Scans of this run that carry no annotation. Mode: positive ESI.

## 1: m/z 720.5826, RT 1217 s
WEAK (≤ 15 %) | 186.0781; 720.5849
MEDIUM (15–50 %) | 185.0773
STRONG (> 50 %) | 184.0737

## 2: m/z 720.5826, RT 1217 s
WEAK (≤ 15 %) | 186.0364; 720.5821
MEDIUM (15–50 %) | 185.0210
STRONG (> 50 %) | 183.9907

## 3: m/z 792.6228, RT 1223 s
WEAK (≤ 15 %) | 262.2094; 605.6569; 606.6327; 612.7032; 630.6304; 733.8062; 749.6389; 774.6362
MEDIUM (15–50 %) | 184.0349; 607.6011; 734.5930
STRONG (> 50 %) | 651.5444

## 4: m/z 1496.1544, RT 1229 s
WEAK (≤ 15 %) | 748.6432; 749.6667; 750.6957; 774.6753; 776.7621; 918.7262; 1437.3086
MEDIUM (15–50 %) | 736.7005; 775.6882
STRONG (> 50 %) | 734.6388; 735.6226; 760.6262; 761.6492; 762.6368

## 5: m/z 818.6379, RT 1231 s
WEAK (≤ 15 %) | 478.4127; 480.4174; 633.6827; 758.6752; 800.9257
MEDIUM (15–50 %) | 578.3967; 677.4930
STRONG (> 50 %) | 184.0520; 760.5667

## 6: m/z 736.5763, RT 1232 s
WEAK (≤ 15 %) | 186.0779
MEDIUM (15–50 %) | 185.0771
STRONG (> 50 %) | 184.0735

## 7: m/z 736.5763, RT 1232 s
WEAK (≤ 15 %) | 186.0613
MEDIUM (15–50 %) | 185.0662
STRONG (> 50 %) | 184.0487

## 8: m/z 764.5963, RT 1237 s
WEAK (≤ 15 %) | 187.0814
MEDIUM (15–50 %) | 185.0772
STRONG (> 50 %) | 184.0736; 186.0780

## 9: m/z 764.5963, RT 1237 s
WEAK (≤ 15 %) | 187.0386
MEDIUM (15–50 %) | 185.0224; 186.0538
STRONG (> 50 %) | 184.0149

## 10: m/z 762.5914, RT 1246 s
WEAK (≤ 15 %) | 186.0999; 378.3218; 385.3474; 744.5980
MEDIUM (15–50 %) | 185.0979
STRONG (> 50 %) | 184.0536

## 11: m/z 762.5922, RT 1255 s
WEAK (≤ 15 %) | 186.0780
MEDIUM (15–50 %) | 185.0772
STRONG (> 50 %) | 184.0736

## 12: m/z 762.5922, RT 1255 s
WEAK (≤ 15 %) | 186.0404; 441.2311; 480.3550; 506.2559; 718.6451; 719.5732
MEDIUM (15–50 %) | 185.0329
STRONG (> 50 %) | 184.0334

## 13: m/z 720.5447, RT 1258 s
WEAK (≤ 15 %) | 185.0780; 266.2565; 280.3003; 436.8160; 452.1868; 517.7550; 577.5215; 578.5229; 647.3663; 656.5839
STRONG (> 50 %) | 184.0736; 579.5267

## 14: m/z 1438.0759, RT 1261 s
WEAK (≤ 15 %) | 719.4312
MEDIUM (15–50 %) | 577.5779; 579.4489
STRONG (> 50 %) | 578.6941; 717.3214; 718.8217

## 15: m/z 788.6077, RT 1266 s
WEAK (≤ 15 %) | 186.0558; 506.3075; 745.5750; 788.6027
MEDIUM (15–50 %) | 185.0718
STRONG (> 50 %) | 184.0740

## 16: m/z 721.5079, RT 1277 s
WEAK (≤ 15 %) | 578.5754; 580.6057; 597.7068; 677.7170; 704.5540
MEDIUM (15–50 %) | 185.0725
STRONG (> 50 %) | 184.0415

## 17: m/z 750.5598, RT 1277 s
WEAK (≤ 15 %) | 146.9821; 164.0084; 186.0779; 707.4965
MEDIUM (15–50 %) | 185.0772
STRONG (> 50 %) | 184.0737

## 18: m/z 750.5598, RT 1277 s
WEAK (≤ 15 %) | 186.0538; 359.3221; 364.2981; 387.3566; 392.4468; 609.7115; 625.7092; 732.5501
MEDIUM (15–50 %) | 185.0950; 626.6354; 663.5801; 706.5898; 707.6588
STRONG (> 50 %) | 184.0655

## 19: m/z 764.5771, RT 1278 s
WEAK (≤ 15 %) | 184.0691; 361.3037; 378.9162; 387.9039; 623.4989; 663.6442; 721.6066
MEDIUM (15–50 %) | 404.3169; 746.6066
STRONG (> 50 %) | 378.3016; 387.3016

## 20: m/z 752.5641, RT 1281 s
WEAK (≤ 15 %) | 184.1179; 186.1234; 362.4296; 693.6110; 708.7404; 709.6628
MEDIUM (15–50 %) | 363.4032; 389.3451; 611.5533; 734.6019
STRONG (> 50 %) | 364.3188; 390.3306

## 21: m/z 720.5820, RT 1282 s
WEAK (≤ 15 %) | 186.0781; 720.5826
MEDIUM (15–50 %) | 185.0774
STRONG (> 50 %) | 184.0738

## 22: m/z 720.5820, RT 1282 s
WEAK (≤ 15 %) | 186.0792; 478.4152; 479.5041; 480.4104; 578.6392; 579.6248
MEDIUM (15–50 %) | 185.0898
STRONG (> 50 %) | 184.0513

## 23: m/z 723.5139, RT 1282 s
WEAK (≤ 15 %) | 133.0869; 187.0821; 265.2546; 292.2374; 608.3987
MEDIUM (15–50 %) | 120.9662; 146.9820; 184.0735; 185.0771; 186.0777; 577.5181
STRONG (> 50 %) | 599.5002; 603.5355; 625.5178

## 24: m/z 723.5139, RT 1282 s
WEAK (≤ 15 %) | 184.0974; 185.0937; 186.0917; 186.9794; 577.7470; 603.7529; 663.5932; 679.5558; 680.4841; 705.8823
MEDIUM (15–50 %) | 664.4748; 706.5961
STRONG (> 50 %) | 599.6097; 625.5409

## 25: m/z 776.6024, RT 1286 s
WEAK (≤ 15 %) | 186.0642; 385.3867; 390.3191; 392.3629; 635.7493; 733.6666
MEDIUM (15–50 %) | 185.0468
STRONG (> 50 %) | 184.0535

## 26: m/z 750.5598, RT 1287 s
WEAK (≤ 15 %) | 387.3625; 626.6926; 691.6213; 721.0966
MEDIUM (15–50 %) | 185.1442; 364.2491; 390.2734; 392.3013; 603.5912; 608.6112; 663.5106; 707.6076; 732.6159
STRONG (> 50 %) | 184.0945

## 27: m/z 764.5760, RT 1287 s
WEAK (≤ 15 %) | 91.0541; 93.0697; 95.0854; 105.0695; 119.0851; 146.9812; 186.0772; 280.2983; 359.2581; 378.2750
MEDIUM (15–50 %) | 102.1278; 185.0772; 387.2900
STRONG (> 50 %) | 184.0737

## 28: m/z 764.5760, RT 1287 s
WEAK (≤ 15 %) | 185.1602; 359.2639; 392.4454; 623.6475; 640.7407; 663.6144; 721.7372; 734.5512
MEDIUM (15–50 %) | 184.0696; 404.3621; 406.4468; 746.6291
STRONG (> 50 %) | 378.3177; 387.3533

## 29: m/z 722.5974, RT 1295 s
WEAK (≤ 15 %) | 184.0975; 186.0782
MEDIUM (15–50 %) | 185.0773
STRONG (> 50 %) | 184.0737

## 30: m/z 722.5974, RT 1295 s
WEAK (≤ 15 %) | 186.0228
MEDIUM (15–50 %) | 185.0291
STRONG (> 50 %) | 184.0094

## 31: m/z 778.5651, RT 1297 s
WEAK (≤ 15 %) | 184.1246; 295.2802; 637.6231; 735.5226; 759.6130
MEDIUM (15–50 %) | 385.2788; 386.2775; 387.3040; 389.3472; 390.3023; 394.3164; 760.6023
STRONG (> 50 %) | 392.2963; 393.3034

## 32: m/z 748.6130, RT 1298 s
WEAK (≤ 15 %) | 186.1426; 386.3218; 483.2994; 607.5145; 625.6524
MEDIUM (15–50 %) | 185.0519
STRONG (> 50 %) | 184.0497; 705.5206

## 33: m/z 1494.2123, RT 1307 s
WEAK (≤ 15 %) | 760.6579; 761.6518; 762.7079; 929.7756; 930.7290; 931.7844; 1435.2629
STRONG (> 50 %) | 746.5941; 747.6382; 748.6257

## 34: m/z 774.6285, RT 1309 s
WEAK (≤ 15 %) | 186.1516; 633.5964
MEDIUM (15–50 %) | 185.0576; 731.5070
STRONG (> 50 %) | 184.0513

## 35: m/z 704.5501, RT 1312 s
WEAK (≤ 15 %) | 124.9378; 184.0741; 266.2855; 267.2884; 268.2930; 313.2755; 314.2777; 315.2803; 364.2618; 365.2642; 366.2696
STRONG (> 50 %) | 339.2903; 340.2935; 341.2965

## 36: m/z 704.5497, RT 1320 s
WEAK (≤ 15 %) | 97.1010; 109.1008; 184.0726; 266.2560; 266.2841; 267.2873; 311.2565; 312.2619; 313.2677; 364.2614; 365.2621
MEDIUM (15–50 %) | 339.2902
STRONG (> 50 %) | 340.2930; 341.2958

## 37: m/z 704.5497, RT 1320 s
WEAK (≤ 15 %) | 311.3552; 313.3589; 391.3718; 392.3897; 394.3225
MEDIUM (15–50 %) | 339.3307; 340.3259; 341.3446; 393.3498; 686.6091
STRONG (> 50 %) | 364.3135; 365.3119; 366.3159; 563.5941

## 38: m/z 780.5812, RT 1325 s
WEAK (≤ 15 %) | 639.5349; 737.4608; 761.6361
MEDIUM (15–50 %) | 387.2750; 388.3078; 389.2796; 394.2843; 721.4692; 762.5965
STRONG (> 50 %) | 392.2916; 393.2881

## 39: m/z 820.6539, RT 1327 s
WEAK (≤ 15 %) | 184.0924; 633.6821; 634.7388; 665.8565; 678.7220; 763.3057; 776.7640; 777.7720; 802.7734
MEDIUM (15–50 %) | 635.7134; 679.6735; 760.5815; 761.6575
STRONG (> 50 %) | 762.6826

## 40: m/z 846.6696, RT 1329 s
WEAK (≤ 15 %) | 478.3703; 506.5384; 508.5251; 578.5010; 661.6701; 705.7621; 785.0344; 785.7228; 786.6893; 787.7853
MEDIUM (15–50 %) | 184.0445
STRONG (> 50 %) | 788.6978

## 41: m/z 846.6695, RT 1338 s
WEAK (≤ 15 %) | 662.3408; 786.6539
STRONG (> 50 %) | 661.6381; 705.5802; 788.6432

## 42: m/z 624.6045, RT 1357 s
MEDIUM (15–50 %) | 295.1785; 311.3723; 312.3700; 330.3402; 338.3365; 339.4029; 357.4077; 369.1881; 605.6674
STRONG (> 50 %) | 283.2546; 297.2728; 548.5588; 566.4631; 606.7218

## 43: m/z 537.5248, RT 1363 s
WEAK (≤ 15 %) | 99.1121; 123.1353; 127.1016; 141.1038; 169.2106; 282.1895; 455.2402; 519.5092; 520.2553
MEDIUM (15–50 %) | 225.2418; 239.2233; 263.2821; 297.2932
STRONG (> 50 %) | 281.2668

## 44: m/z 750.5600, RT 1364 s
WEAK (≤ 15 %) | 120.9660; 145.9977; 146.9823; 164.0086; 186.0782; 307.2990; 387.2878; 587.5424; 609.5209; 626.5892; 707.5005; 750.5602
MEDIUM (15–50 %) | 185.0773
STRONG (> 50 %) | 184.0737

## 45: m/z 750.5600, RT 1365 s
WEAK (≤ 15 %) | 185.1417; 364.3537; 387.2886; 414.3434; 439.2703; 603.8015; 625.5801; 652.6556; 732.5844; 750.5698
MEDIUM (15–50 %) | 184.0490; 609.6017; 626.5908
STRONG (> 50 %) | 707.4946

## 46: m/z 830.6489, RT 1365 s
WEAK (≤ 15 %) | 184.0530; 184.0736; 185.0772
STRONG (> 50 %) | 830.6496

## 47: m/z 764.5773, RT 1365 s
WEAK (≤ 15 %) | 95.0856; 120.9663; 164.0086; 184.0737; 250.2534; 264.2690; 279.2688; 280.2639; 586.5931; 601.5573; 602.5890; 623.5377; 721.5151
STRONG (> 50 %) | 262.2534

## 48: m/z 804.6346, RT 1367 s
WEAK (≤ 15 %) | 120.9664; 125.0004; 164.0088; 185.0774; 186.0782
MEDIUM (15–50 %) | 184.0738
STRONG (> 50 %) | 804.6362

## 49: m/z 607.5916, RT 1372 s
WEAK (≤ 15 %) | 95.0857; 100.0218; 109.1076; 281.1177; 403.7875; 439.2081; 442.4070
STRONG (> 50 %) | 495.2664; 551.3303

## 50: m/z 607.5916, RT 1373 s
WEAK (≤ 15 %) | 495.2859; 550.2892; 551.9500; 571.7158
MEDIUM (15–50 %) | 299.1522; 300.2237; 301.3147; 346.3365; 347.3504; 348.3670; 589.8367
STRONG (> 50 %) | 551.2867; 572.5912; 590.5879

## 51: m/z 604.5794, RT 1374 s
WEAK (≤ 15 %) | 95.0860; 109.1017; 252.2689; 340.3578
MEDIUM (15–50 %) | 282.2794
STRONG (> 50 %) | 264.2692

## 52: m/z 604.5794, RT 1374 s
WEAK (≤ 15 %) | 265.2672; 347.4120; 568.8232
MEDIUM (15–50 %) | 574.7222; 587.6940
STRONG (> 50 %) | 264.2500; 299.2975; 345.4094; 569.6314; 586.6713

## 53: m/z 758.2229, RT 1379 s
WEAK (≤ 15 %) | 184.0738; 429.0893
MEDIUM (15–50 %) | 149.0452; 167.0558; 221.0848; 225.0434; 239.0955; 281.0517; 341.0186; 344.9770; 355.0706; 415.0376
STRONG (> 50 %) | 299.0624; 359.0292

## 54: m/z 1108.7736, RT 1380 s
WEAK (≤ 15 %) | 463.0836; 519.3055; 520.6379; 547.1636; 571.0807; 770.7928; 774.8040; 924.5002; 928.9935; 1026.6989; 1077.9235; 1089.3745
MEDIUM (15–50 %) | 604.6899
STRONG (> 50 %) | 1090.9545

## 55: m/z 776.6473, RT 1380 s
WEAK (≤ 15 %) | 186.0229; 414.3871; 483.3819; 635.6053; 653.6069
MEDIUM (15–50 %) | 185.0175
STRONG (> 50 %) | 184.0414; 733.5305

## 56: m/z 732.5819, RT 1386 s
WEAK (≤ 15 %) | 184.0093; 267.2548; 340.3471; 392.2830; 393.2813; 394.4047; 713.7435
MEDIUM (15–50 %) | 367.3277; 368.2891; 369.3198; 714.6025
STRONG (> 50 %) | 364.2794; 365.2473; 366.2636

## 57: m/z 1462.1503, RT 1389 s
WEAK (≤ 15 %) | 1008.9207
MEDIUM (15–50 %) | 1151.0139; 1206.0033
STRONG (> 50 %) | 591.4570; 860.9584; 889.4399; 979.9304; 1364.3022; 1430.0547

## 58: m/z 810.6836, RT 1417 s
WEAK (≤ 15 %) | 128.0473; 220.9773; 430.7591; 605.5885; 626.5852
MEDIUM (15–50 %) | 184.0736; 264.2688; 265.2719; 606.5972; 627.5891; 751.5742
STRONG (> 50 %) | 146.9821; 628.5945; 752.5728

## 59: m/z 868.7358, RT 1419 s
WEAK (≤ 15 %) | 184.0273; 528.2364; 648.6208; 793.3200; 808.6364; 809.3632; 825.6437
MEDIUM (15–50 %) | 630.5719; 810.5357
STRONG (> 50 %) | 792.6467

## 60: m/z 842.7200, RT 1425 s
WEAK (≤ 15 %) | 622.5452; 657.6609; 765.4305; 767.3442; 782.7797; 783.7532; 799.6817
MEDIUM (15–50 %) | 184.0168; 604.5851; 784.6089
STRONG (> 50 %) | 766.6349

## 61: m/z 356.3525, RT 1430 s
WEAK (≤ 15 %) | 159.1111
MEDIUM (15–50 %) | 88.1117; 210.1074; 275.2387; 295.3006; 312.3461; 315.2727
STRONG (> 50 %) | 249.2918; 268.2120; 269.0497; 284.2329; 296.3387; 337.8362

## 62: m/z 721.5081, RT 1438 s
WEAK (≤ 15 %) | 679.6164
MEDIUM (15–50 %) | 185.2398; 435.4919; 437.3729; 464.5258; 465.5176; 597.6973; 661.5334; 674.5826; 689.7440; 702.8596
STRONG (> 50 %) | 184.0645; 623.6824; 703.7072

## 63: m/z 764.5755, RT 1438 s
WEAK (≤ 15 %) | 600.6086; 618.6194
MEDIUM (15–50 %) | 146.9821
STRONG (> 50 %) | 640.6016

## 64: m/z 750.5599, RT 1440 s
WEAK (≤ 15 %) | 185.0505; 387.2953; 390.2830; 609.5975; 625.8407; 652.7896; 731.8052
MEDIUM (15–50 %) | 184.0387; 364.3127; 663.4057; 692.6190; 707.6667; 732.8196
STRONG (> 50 %) | 626.6856

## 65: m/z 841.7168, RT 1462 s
WEAK (≤ 15 %) | 657.6530; 658.6514; 780.8049
MEDIUM (15–50 %) | 782.6135; 823.6635
STRONG (> 50 %) | 184.0149; 781.6523

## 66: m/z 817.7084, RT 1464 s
WEAK (≤ 15 %) | 186.0107; 799.7983
MEDIUM (15–50 %) | 185.0174; 798.7051
STRONG (> 50 %) | 184.0281

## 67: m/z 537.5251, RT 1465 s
WEAK (≤ 15 %) | 99.1290; 113.1271; 151.1698; 183.2237; 299.3745
MEDIUM (15–50 %) | 127.1710; 141.1313; 155.1272; 169.1946; 225.2332; 239.2606; 263.3174
STRONG (> 50 %) | 281.2350; 297.3658

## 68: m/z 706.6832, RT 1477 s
WEAK (≤ 15 %) | 184.0775; 326.8066; 356.7825; 590.6058; 630.7496; 646.7170; 648.6906; 673.5595; 675.5623; 676.1772; 688.8032; 689.9613
MEDIUM (15–50 %) | 579.4351
STRONG (> 50 %) | 580.3944

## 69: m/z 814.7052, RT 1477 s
WEAK (≤ 15 %) | 125.0003; 185.0773; 264.2690; 265.2729; 266.2771; 282.2811; 418.4384; 544.6143; 669.3435
STRONG (> 50 %) | 184.0737

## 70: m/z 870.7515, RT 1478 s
WEAK (≤ 15 %) | 184.0253; 650.5790; 793.4924; 811.6021; 813.3427
MEDIUM (15–50 %) | 632.5859; 812.6019
STRONG (> 50 %) | 794.6995

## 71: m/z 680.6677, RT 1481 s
WEAK (≤ 15 %) | 236.2242; 283.2032; 466.5678; 469.2969; 470.3737; 509.6025; 568.9283; 606.5629; 620.5487; 664.9894
MEDIUM (15–50 %) | 622.6829
STRONG (> 50 %) | 604.5590; 662.8666; 663.5440

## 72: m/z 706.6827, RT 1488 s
WEAK (≤ 15 %) | 357.4292; 407.3245; 454.4025; 535.4480; 630.7655; 670.6555; 687.8418; 689.7159
MEDIUM (15–50 %) | 184.0565; 579.3473; 675.6227; 688.6445
STRONG (> 50 %) | 580.4888; 706.6729

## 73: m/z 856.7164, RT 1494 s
WEAK (≤ 15 %) | 592.5104; 714.6919; 715.7977; 769.4961; 796.6595; 797.6121; 813.6567
STRONG (> 50 %) | 184.0149; 856.7086

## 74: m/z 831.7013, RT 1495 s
WEAK (≤ 15 %) | 185.0105; 787.7391; 788.6605; 812.7383
STRONG (> 50 %) | 184.0204

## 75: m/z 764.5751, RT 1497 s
WEAK (≤ 15 %) | 184.1049; 194.9250; 328.2774; 579.7260; 640.6085; 663.4657; 704.7277; 706.5505; 721.7211; 747.4517; 748.5818
MEDIUM (15–50 %) | 623.6292
STRONG (> 50 %) | 745.6201; 746.6138

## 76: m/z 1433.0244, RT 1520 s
MEDIUM (15–50 %) | 824.5850; 843.4249; 844.4569; 859.7478; 1067.8707; 1153.5699; 1365.2032; 1380.4447; 1390.6188; 1430.0348
STRONG (> 50 %) | 704.4585; 857.5403; 871.8838; 1414.8049

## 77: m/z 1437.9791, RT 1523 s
WEAK (≤ 15 %) | 561.5331; 601.5449; 603.5032; 831.5782; 837.5996; 845.5560; 847.6501; 875.4425
MEDIUM (15–50 %) | 575.4905; 589.4962; 835.4825; 877.4596
STRONG (> 50 %) | 849.4548; 863.4766

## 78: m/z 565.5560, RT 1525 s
WEAK (≤ 15 %) | 127.0655; 141.1087; 155.1143; 239.1944; 282.3475; 327.3398
MEDIUM (15–50 %) | 183.2212; 253.1276; 291.2695; 297.2993; 299.3102; 547.6451
STRONG (> 50 %) | 281.2609; 309.2840

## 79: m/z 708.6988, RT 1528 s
WEAK (≤ 15 %) | 355.7212; 610.1844
MEDIUM (15–50 %) | 483.3823; 596.5729; 612.0090; 648.4188; 649.4101; 651.4547; 676.8411; 690.5623; 691.5977
STRONG (> 50 %) | 632.6588; 650.7117; 675.8741

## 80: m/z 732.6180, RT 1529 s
WEAK (≤ 15 %) | 102.9851; 125.0004; 160.9738; 193.0168; 356.2038; 384.7460; 726.4226
MEDIUM (15–50 %) | 674.6332
STRONG (> 50 %) | 120.9956; 184.0736; 672.6274

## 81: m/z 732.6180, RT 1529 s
WEAK (≤ 15 %) | 184.0430; 373.2575; 445.1964; 463.2507; 674.7045; 713.6215
MEDIUM (15–50 %) | 672.6997; 714.7965
STRONG (> 50 %) | 715.6367

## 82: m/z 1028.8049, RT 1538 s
WEAK (≤ 15 %) | 888.8160; 985.0610
MEDIUM (15–50 %) | 504.3420; 522.3662; 746.5837; 845.6578; 946.9388; 968.7797; 969.7598; 995.9499; 996.8902; 998.9448; 1011.7861
STRONG (> 50 %) | 764.6390

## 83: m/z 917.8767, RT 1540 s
WEAK (≤ 15 %) | 618.6955
MEDIUM (15–50 %) | 899.9063
STRONG (> 50 %) | 367.6761; 605.9406

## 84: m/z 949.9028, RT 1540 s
WEAK (≤ 15 %) | 268.3006; 949.9039
MEDIUM (15–50 %) | 338.3061
STRONG (> 50 %) | 399.3589; 605.5994

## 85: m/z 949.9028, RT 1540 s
MEDIUM (15–50 %) | 606.3376
STRONG (> 50 %) | 399.6985; 605.6849

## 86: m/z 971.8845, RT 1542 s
WEAK (≤ 15 %) | 634.7217; 840.9660; 895.9919; 954.0397; 955.0580
STRONG (> 50 %) | 939.9975; 940.9614

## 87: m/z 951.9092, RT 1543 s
WEAK (≤ 15 %) | 132.0659; 268.3006; 269.3042; 340.3132; 951.9094
MEDIUM (15–50 %) | 338.3059; 339.3093; 401.3650; 605.5999
STRONG (> 50 %) | 399.3590; 400.3621; 606.6025; 607.6058

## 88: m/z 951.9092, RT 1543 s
WEAK (≤ 15 %) | 268.3297; 269.3179; 933.9426
MEDIUM (15–50 %) | 401.3934; 605.6797
STRONG (> 50 %) | 399.3828; 400.3805; 606.6695; 607.6465

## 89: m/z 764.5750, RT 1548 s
WEAK (≤ 15 %) | 184.1801; 268.3290; 493.5298; 623.7823; 663.6692; 674.6060; 704.6739; 705.5146; 706.8129; 747.7607; 748.6669
MEDIUM (15–50 %) | 497.5802
STRONG (> 50 %) | 745.6856; 746.7239

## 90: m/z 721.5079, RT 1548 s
WEAK (≤ 15 %) | 364.4063; 366.3863; 553.7598; 597.6030; 623.5595; 639.3427; 677.6139
MEDIUM (15–50 %) | 183.9841; 661.4111; 663.5793; 702.6406; 703.8323
STRONG (> 50 %) | 397.3406; 595.3306

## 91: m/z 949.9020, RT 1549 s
WEAK (≤ 15 %) | 132.0659; 146.9822; 268.3007; 744.6978; 766.6784; 949.9103
MEDIUM (15–50 %) | 338.3061
STRONG (> 50 %) | 399.3592; 605.5996

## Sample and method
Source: Homo sapiens
Acquired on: LTQ Orbitrap Velos
This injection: time: 48 h; strain: HEK293T; material: cells; treatment: viral protein NSP1 plasmid
Study: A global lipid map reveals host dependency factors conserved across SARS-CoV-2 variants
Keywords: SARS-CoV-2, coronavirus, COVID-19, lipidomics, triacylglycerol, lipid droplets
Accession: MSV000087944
